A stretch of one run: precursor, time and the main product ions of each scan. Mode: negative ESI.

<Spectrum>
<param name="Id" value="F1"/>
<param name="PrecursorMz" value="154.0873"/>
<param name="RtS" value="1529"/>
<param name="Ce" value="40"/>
<mz>61.9880 66.0097 66.0347 85.0044 88.0004 102.0306 110.0612 127.0261 154.0872</mz>
<intensity>12 6 6 67 4 6 5 100 97</intensity>
</Spectrum>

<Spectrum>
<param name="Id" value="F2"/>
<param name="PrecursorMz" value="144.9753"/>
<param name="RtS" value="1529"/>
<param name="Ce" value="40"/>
<mz>70.7460 94.6295 140.7363</mz>
<intensity>74 100 91</intensity>
</Spectrum>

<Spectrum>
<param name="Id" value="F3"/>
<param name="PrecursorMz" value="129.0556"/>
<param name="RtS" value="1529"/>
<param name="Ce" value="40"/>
<mz>65.2975 68.7920 69.4310 90.4391 106.0248</mz>
<intensity>80 82 99 100 90</intensity>
</Spectrum>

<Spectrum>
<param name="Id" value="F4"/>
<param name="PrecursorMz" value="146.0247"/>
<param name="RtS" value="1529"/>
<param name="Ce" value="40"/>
<mz>67.0896 101.5760 130.7189 139.7240 146.0244</mz>
<intensity>15 15 20 16 100</intensity>
</Spectrum>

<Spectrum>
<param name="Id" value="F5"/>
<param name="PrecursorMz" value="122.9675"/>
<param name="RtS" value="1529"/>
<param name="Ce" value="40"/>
<mz>67.9375 78.9590 102.0249</mz>
<intensity>42 100 42</intensity>
</Spectrum>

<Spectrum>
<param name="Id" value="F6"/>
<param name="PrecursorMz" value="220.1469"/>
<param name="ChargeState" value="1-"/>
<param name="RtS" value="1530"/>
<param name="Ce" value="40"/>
<mz>55.0362 148.0530 205.1235 220.1476</mz>
<intensity>1 6 29 100</intensity>
</Spectrum>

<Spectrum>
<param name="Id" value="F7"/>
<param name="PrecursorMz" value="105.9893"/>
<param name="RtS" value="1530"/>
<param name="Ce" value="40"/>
<mz>58.2564 59.9964 78.9590</mz>
<intensity>15 100 56</intensity>
</Spectrum>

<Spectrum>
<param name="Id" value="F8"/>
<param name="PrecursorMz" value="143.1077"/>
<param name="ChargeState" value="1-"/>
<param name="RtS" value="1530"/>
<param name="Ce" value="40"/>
<mz>99.9256 135.7484</mz>
<intensity>100 88</intensity>
</Spectrum>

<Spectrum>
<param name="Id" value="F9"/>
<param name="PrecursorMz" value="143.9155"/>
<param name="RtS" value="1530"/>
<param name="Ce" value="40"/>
<mz>95.5220 99.2822 99.6324 99.6699 99.9260 129.7936</mz>
<intensity>57 61 65 64 100 59</intensity>
</Spectrum>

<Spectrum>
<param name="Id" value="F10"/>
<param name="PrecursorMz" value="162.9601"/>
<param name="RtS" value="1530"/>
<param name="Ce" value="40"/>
<mz>56.9955 61.9882 63.8937 89.0426 116.9209 118.9927 119.0502 122.9675 133.0657 135.0455 140.9779 145.8908 147.0305 147.0815</mz>
<intensity>76 38 11 22 100 18 22 74 78 15 15 62 15 11</intensity>
</Spectrum>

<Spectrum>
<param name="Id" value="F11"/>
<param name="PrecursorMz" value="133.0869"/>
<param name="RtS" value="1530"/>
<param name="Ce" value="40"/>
<mz>53.6999 54.6494 74.2671 77.8421 101.4421</mz>
<intensity>100 77 76 79 88</intensity>
</Spectrum>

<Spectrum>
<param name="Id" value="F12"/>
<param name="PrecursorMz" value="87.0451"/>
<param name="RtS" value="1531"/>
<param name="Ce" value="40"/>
<mz>65.5518 71.4271 74.6040 80.6707 87.0451</mz>
<intensity>3 3 3 3 100</intensity>
</Spectrum>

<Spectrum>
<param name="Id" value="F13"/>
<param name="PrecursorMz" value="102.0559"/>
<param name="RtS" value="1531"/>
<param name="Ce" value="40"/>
<mz>61.9882 76.0583 83.9718 102.0560</mz>
<intensity>92 43 40 100</intensity>
</Spectrum>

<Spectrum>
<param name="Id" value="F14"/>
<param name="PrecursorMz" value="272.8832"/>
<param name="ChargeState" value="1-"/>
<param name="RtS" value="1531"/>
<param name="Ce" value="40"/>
<mz>61.9882 116.9285 236.8629 272.8834</mz>
<intensity>23 100 5 33</intensity>
</Spectrum>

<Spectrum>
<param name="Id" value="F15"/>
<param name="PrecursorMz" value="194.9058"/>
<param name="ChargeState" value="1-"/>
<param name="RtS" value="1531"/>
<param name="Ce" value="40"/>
<mz>79.0184 107.0136 109.8718 116.9286 117.9288 125.0238 135.0087 153.0192 160.8922 177.8952 178.9033 181.0017</mz>
<intensity>4 7 3 5 8 3 27 10 7 80 14 100</intensity>
</Spectrum>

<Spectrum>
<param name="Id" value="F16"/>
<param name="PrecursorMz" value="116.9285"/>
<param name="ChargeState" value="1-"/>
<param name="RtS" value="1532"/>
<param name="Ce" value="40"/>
<mz>50.6707 56.5373 58.7545 72.7345 100.9258</mz>
<intensity>5 6 7 6 100</intensity>
</Spectrum>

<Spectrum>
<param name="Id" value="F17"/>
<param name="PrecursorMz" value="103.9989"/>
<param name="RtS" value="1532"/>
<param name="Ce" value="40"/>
<mz>61.1635 93.9096</mz>
<intensity>90 100</intensity>
</Spectrum>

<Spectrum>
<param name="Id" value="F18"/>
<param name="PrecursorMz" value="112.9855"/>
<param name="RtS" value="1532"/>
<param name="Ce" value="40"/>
<mz>51.8476 61.0638 68.9957</mz>
<intensity>4 4 100</intensity>
</Spectrum>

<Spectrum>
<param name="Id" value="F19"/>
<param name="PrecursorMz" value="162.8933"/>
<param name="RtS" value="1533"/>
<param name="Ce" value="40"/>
<mz>56.9955 61.9882 89.0429 116.9208 119.0501 121.0633 122.9677 130.9928 133.0657 135.0453 140.9792 145.8902 147.0311 147.0816 162.8934</mz>
<intensity>12 5 2 13 2 2 10 2 10 2 2 6 2 2 100</intensity>
</Spectrum>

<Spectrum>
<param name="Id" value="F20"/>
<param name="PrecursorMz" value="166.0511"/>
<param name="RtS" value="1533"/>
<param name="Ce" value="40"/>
<mz>79.9573 80.9651 166.0542</mz>
<intensity>58 3 100</intensity>
</Spectrum>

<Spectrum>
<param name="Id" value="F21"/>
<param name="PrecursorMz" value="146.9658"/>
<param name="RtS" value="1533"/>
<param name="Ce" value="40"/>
<mz>52.9082 53.1197 59.4855 61.9882 88.1589 112.3385 128.4071</mz>
<intensity>9 10 9 100 10 9 10</intensity>
</Spectrum>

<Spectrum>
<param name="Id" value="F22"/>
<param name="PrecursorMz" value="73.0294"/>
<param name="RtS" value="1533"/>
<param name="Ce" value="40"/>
<mz>72.9932 73.0294</mz>
<intensity>1 100</intensity>
</Spectrum>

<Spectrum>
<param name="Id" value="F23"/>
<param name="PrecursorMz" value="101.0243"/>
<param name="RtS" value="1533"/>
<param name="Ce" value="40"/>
<mz>51.7867 56.9956 66.5062</mz>
<intensity>73 100 74</intensity>
</Spectrum>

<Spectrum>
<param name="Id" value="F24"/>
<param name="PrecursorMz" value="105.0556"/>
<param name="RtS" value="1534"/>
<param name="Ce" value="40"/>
<mz>59.0136 74.1115</mz>
<intensity>100 88</intensity>
</Spectrum>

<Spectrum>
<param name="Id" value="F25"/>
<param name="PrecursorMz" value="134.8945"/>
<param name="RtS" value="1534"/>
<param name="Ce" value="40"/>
<mz>79.9576 99.9254 103.0481 107.0502 134.8947</mz>
<intensity>4 6 4 6 100</intensity>
</Spectrum>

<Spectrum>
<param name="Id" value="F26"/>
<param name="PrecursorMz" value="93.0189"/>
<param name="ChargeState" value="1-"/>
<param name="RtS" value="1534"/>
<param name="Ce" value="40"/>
<mz>65.0395 73.0114 74.9908 76.9876</mz>
<intensity>100 30 70 62</intensity>
</Spectrum>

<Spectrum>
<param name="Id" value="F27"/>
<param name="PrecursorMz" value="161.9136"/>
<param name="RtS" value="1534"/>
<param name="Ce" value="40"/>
<mz>115.9207 161.9134</mz>
<intensity>100 14</intensity>
</Spectrum>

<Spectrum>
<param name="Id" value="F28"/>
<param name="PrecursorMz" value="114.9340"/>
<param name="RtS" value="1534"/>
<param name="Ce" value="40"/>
<mz>71.0502 97.9314 111.9927 114.9342</mz>
<intensity>18 34 8 100</intensity>
</Spectrum>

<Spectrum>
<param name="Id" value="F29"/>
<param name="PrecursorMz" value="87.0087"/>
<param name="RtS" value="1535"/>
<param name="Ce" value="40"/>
<mz>50.1008 54.3566 78.3064</mz>
<intensity>100 92 99</intensity>
</Spectrum>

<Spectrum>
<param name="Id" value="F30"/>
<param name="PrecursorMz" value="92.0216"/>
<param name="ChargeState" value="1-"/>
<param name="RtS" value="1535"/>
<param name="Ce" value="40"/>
<mz>59.9671 60.9668 67.0501 74.9910 75.9902 92.0214</mz>
<intensity>7 8 5 23 100 12</intensity>
</Spectrum>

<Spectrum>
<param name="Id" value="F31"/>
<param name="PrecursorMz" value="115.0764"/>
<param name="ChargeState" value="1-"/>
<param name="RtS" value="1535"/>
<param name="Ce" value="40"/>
<mz>53.2577 76.7973 99.9258</mz>
<intensity>10 9 100</intensity>
</Spectrum>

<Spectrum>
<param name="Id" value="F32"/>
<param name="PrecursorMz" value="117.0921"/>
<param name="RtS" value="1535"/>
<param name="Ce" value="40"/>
<mz>99.9258</mz>
<intensity>100</intensity>
</Spectrum>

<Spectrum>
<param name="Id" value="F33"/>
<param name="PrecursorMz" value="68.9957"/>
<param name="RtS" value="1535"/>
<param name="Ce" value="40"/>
<mz>52.4319 53.1145 62.5506 68.9957</mz>
<intensity>6 5 6 100</intensity>
</Spectrum>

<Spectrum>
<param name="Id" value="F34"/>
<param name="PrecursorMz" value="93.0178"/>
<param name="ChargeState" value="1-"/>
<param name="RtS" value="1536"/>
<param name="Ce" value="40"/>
<mz>65.0395 73.0114 74.9908 76.9878</mz>
<intensity>100 18 81 50</intensity>
</Spectrum>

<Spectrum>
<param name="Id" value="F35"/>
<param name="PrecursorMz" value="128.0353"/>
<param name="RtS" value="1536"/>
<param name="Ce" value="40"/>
<mz>80.8030 103.3494 109.0162 126.2925 128.0354</mz>
<intensity>82 74 71 65 100</intensity>
</Spectrum>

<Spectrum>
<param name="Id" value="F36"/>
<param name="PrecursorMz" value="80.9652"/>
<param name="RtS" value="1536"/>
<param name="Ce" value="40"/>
<mz>78.9589 80.9651</mz>
<intensity>8 100</intensity>
</Spectrum>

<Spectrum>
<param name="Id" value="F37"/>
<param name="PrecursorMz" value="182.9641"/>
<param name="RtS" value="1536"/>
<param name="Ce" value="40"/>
<mz>64.0831 68.9955 90.9234 95.0135 96.0411 98.1207 106.9175 109.0167 112.9855 119.9092 123.0087 153.0066</mz>
<intensity>24 45 84 29 22 20 22 24 50 25 90 100</intensity>
</Spectrum>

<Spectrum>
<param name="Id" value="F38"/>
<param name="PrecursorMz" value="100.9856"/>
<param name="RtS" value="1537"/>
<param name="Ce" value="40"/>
<mz>56.9954 61.9255 94.9866</mz>
<intensity>100 64 85</intensity>
</Spectrum>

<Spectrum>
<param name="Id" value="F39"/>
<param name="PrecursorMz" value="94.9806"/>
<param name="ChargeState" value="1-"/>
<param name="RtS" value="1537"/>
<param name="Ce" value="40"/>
<mz>77.9696</mz>
<intensity>100</intensity>
</Spectrum>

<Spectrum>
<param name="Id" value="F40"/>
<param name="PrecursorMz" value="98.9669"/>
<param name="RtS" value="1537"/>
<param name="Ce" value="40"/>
<mz>57.0344 64.9388</mz>
<intensity>100 61</intensity>
</Spectrum>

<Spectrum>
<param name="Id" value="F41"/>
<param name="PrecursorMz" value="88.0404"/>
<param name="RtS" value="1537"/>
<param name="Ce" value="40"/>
<mz>55.0806 63.4718 71.1956 81.1899 88.0401</mz>
<intensity>61 56 62 61 100</intensity>
</Spectrum>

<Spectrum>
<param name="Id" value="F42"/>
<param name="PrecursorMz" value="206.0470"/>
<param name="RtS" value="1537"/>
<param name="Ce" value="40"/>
<mz>78.9588 79.9572 125.9292 166.0544</mz>
<intensity>4 19 5 100</intensity>
</Spectrum>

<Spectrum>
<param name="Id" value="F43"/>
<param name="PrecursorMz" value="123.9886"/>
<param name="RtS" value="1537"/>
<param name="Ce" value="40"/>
<mz>67.9631 81.7587</mz>
<intensity>100 82</intensity>
</Spectrum>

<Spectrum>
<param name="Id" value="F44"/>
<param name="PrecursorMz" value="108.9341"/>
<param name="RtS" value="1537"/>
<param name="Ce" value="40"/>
<mz>75.1940 83.1249 87.2345 90.9236</mz>
<intensity>25 27 31 100</intensity>
</Spectrum>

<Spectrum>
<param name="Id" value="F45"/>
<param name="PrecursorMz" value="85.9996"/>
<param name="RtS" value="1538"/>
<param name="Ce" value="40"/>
<mz>53.8786 82.5597 85.9997</mz>
<intensity>6 6 100</intensity>
</Spectrum>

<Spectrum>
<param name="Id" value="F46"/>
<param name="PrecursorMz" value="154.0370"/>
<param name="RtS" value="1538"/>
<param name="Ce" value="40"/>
<mz>61.9882 66.0097 68.0506 85.0043 88.0005 95.9811 127.0261 154.0372</mz>
<intensity>15 5 4 62 6 4 100 21</intensity>
</Spectrum>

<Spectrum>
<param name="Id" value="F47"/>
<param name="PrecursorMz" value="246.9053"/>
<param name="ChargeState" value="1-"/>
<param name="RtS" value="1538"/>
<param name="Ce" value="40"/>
<mz>73.7311 84.8321 85.4715 87.6694 117.4870 213.0530 246.9053</mz>
<intensity>4 6 4 4 5 4 100</intensity>
</Spectrum>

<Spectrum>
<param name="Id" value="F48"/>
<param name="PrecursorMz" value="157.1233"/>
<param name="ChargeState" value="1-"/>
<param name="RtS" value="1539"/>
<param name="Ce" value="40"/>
<mz>62.2111 82.8171 84.8190 101.5408 113.7255 117.9286 146.3485</mz>
<intensity>100 84 89 85 86 89 98</intensity>
</Spectrum>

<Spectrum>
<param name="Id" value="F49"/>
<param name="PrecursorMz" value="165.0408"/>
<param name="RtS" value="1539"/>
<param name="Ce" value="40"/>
<mz>74.9907 91.0218 93.0010 121.0296 149.0095 150.0322 165.0412</mz>
<intensity>13 5 3 18 100 3 21</intensity>
</Spectrum>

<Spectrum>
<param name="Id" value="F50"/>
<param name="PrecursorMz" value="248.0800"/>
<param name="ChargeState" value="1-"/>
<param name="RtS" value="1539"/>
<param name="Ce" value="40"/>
<mz>61.9882 79.9573 176.9942 184.0016 248.0801</mz>
<intensity>18 12 6 93 100</intensity>
</Spectrum>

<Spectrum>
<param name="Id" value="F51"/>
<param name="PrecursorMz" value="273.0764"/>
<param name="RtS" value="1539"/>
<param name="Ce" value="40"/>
<mz>61.9882 116.9285 117.9284 254.8737</mz>
<intensity>27 100 4 4</intensity>
</Spectrum>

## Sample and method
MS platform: Thermo Q Exactive HF-X Orbitrap
Run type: pooled QC
Method: negative ion data-dependent MS/MS
Sample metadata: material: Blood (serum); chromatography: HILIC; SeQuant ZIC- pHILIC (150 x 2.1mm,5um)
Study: Aromatic Microbial Metabolite Hippuric Acid Potentiates Pro-Inflammatory Responses in Macrophages through TLR-MyD88 Signaling and Lipid Remodeling - Non-targeted metabolomics of C57BL/6 mice infected with Escherichia coli
